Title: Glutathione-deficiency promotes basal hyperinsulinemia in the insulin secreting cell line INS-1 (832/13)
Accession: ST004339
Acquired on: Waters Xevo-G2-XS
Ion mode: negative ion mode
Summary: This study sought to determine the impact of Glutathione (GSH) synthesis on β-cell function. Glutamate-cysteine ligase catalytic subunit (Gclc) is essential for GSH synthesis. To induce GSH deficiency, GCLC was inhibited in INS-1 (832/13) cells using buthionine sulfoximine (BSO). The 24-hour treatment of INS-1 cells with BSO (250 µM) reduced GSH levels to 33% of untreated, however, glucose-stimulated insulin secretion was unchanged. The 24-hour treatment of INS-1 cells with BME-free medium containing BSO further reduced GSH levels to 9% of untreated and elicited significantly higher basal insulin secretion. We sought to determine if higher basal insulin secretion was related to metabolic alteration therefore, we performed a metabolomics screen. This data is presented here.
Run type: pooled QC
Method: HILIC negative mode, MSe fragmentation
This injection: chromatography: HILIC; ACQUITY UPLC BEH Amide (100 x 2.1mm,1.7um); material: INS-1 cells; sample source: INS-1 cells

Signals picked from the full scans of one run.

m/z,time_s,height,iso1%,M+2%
285.120,449,1.2e4,-,-
301.072,449,1.1e4,-,-
1005.171,449,1.0e4,161,-
205.034,449,9.8e3,-,-
200.056,449,4.0e3,-,-
195.049,449,3.8e3,-,-
272.086,449,3.5e3,-,-
118.041,449,2.6e3,-,-
725.174,450,4.1e3,-,-
332.111,450,3.6e3,-,-
162.030,450,3.1e3,-,-
154.974,451,4.2e4,-,-
132.029,451,3.3e4,-,-
1179.582,451,2.8e4,123,-
429.126,451,1.4e4,-,-
214.940,451,1.3e4,-,-
203.103,451,1.2e4,-,-
786.050,451,1.0e4,-,-
232.953,451,9.6e3,-,-
362.120,451,6.9e3,-,-
209.030,451,3.8e3,-,-
321.162,451,3.4e3,-,-
328.020,451,3.2e3,-,-
403.149,451,2.8e3,-,-
394.092,451,2.5e3,-,-
432.143,451,2.3e3,-,-
130.088,452,4.9e4,-,-
380.676,453,2.6e4,38,-
407.129,453,1.4e4,-,-
438.020,453,9.5e3,27,-
217.082,453,9.4e3,-,-
199.071,453,7.0e3,-,-
233.957,453,6.9e3,-,-
320.656,453,6.9e3,-,-
912.114,453,6.2e3,-,-
850.409,453,5.3e3,80,-
127.050,453,3.1e3,-,-
389.131,453,2.9e3,-,-
398.126,453,2.3e3,-,-
247.055,454,2.1e4,-,-
